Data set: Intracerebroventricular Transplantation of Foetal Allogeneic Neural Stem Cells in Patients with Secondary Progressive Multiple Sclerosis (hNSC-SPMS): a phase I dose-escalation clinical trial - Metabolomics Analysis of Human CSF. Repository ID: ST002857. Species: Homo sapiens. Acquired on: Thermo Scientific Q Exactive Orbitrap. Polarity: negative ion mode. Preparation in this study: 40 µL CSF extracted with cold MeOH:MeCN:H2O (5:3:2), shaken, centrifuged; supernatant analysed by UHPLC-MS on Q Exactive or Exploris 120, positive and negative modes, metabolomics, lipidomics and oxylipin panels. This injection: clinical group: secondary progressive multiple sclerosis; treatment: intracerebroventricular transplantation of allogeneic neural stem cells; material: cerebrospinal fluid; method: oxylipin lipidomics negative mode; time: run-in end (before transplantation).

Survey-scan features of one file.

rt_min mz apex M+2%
0.94 148.051 3.0e5 -
0.94 134.035 2.2e5 -
0.94 123.019 5.1e4 -
0.94 190.062 3.9e4 -
0.94 142.040 3.8e4 -
0.94 172.867 3.5e4 -
0.94 182.057 2.6e4 -
0.94 122.035 2.3e5 -
0.94 124.051 1.9e5 -
0.94 181.050 1.4e5 -
0.94 135.055 8.4e4 -
0.94 108.019 7.2e4 -
0.94 162.019 5.5e4 -
0.94 191.057 4.9e4 -
0.94 150.030 4.6e4 -
0.94 325.888 4.6e4 -
0.94 120.019 3.8e4 -
0.94 104.953 3.7e4 -
0.94 196.061 3.5e4 -
0.94 369.878 3.2e4 -
0.94 141.055 2.4e4 -
0.94 131.875 2.3e4 -
0.95 163.062 1.8e5 -
0.95 118.040 9.9e4 -
0.95 177.078 8.5e4 -
0.95 128.877 5.2e4 -
0.95 185.043 4.8e4 -
0.95 114.018 4.2e4 -
0.95 259.947 3.5e4 -
0.95 137.046 3.2e4 -
0.95 199.062 3.1e4 -
0.95 158.072 2.9e4 -
0.95 204.089 2.7e4 -
0.96 280.990 6.2e4 -
0.96 170.870 6.1e4 -
0.96 213.049 3.5e4 -
0.96 112.050 2.9e4 -
0.96 287.942 6.8e4 -
0.96 142.065 6.1e4 -
0.96 136.894 5.2e4 -
0.96 186.865 4.0e4 -
0.96 447.894 2.6e4 -
0.96 195.088 2.3e4 -
0.97 148.949 3.2e4 -
0.98 161.961 2.0e5 -
0.98 156.959 5.5e4 -
0.98 189.957 9.7e4 -
0.98 145.966 8.9e4 -
0.98 156.999 2.9e4 -
0.98 152.071 2.9e4 -
0.98 204.993 2.8e4 -
0.98 151.875 2.5e4 -
0.99 183.077 6.8e4 -
0.99 227.913 3.2e4 -
0.99 281.969 2.4e4 -
0.99 269.943 2.3e4 -
0.99 168.066 2.3e4 -
1.00 141.912 2.5e4 -
1.00 225.916 9.7e4 -
1.00 411.959 6.0e4 -
1.00 183.897 3.7e4 -
1.00 150.988 3.1e4 -
1.01 291.885 1.8e5 -
1.01 167.020 1.6e5 -
1.01 293.883 1.1e5 -
1.01 213.025 4.4e4 -
1.01 301.914 4.2e4 -
1.01 311.943 3.6e4 -
1.01 143.034 2.7e4 -
1.01 256.916 2.7e4 -
1.01 341.899 2.4e4 -
1.01 433.941 2.2e4 -
1.02 357.925 1.2e5 -
1.02 136.909 8.3e4 -
1.02 161.849 4.3e4 -
1.02 136.931 3.0e4 -
1.02 187.873 2.7e4 -
1.02 156.925 2.1e4 -
1.02 205.839 1.3e5 -
1.02 267.929 1.3e5 -
1.02 180.899 8.9e4 -
1.02 335.917 8.8e4 -
1.02 248.961 5.5e4 -
1.02 209.834 4.6e4 -
1.02 215.868 3.8e4 -
1.03 207.836 1.2e5 -
1.03 379.907 5.0e4 -
1.03 163.846 4.6e4 -
1.03 186.929 3.6e4 -
1.03 182.896 3.5e4 -
1.03 139.907 3.5e4 -
1.03 150.055 3.2e4 -
1.03 159.878 3.0e4 -
1.03 209.129 2.3e4 -
1.04 112.998 2.7e4 -
1.04 172.954 2.4e4 -
1.04 254.927 2.3e4 -
1.04 587.979 5.4e4 -
1.04 224.032 5.1e4 -
1.05 339.920 6.6e4 -
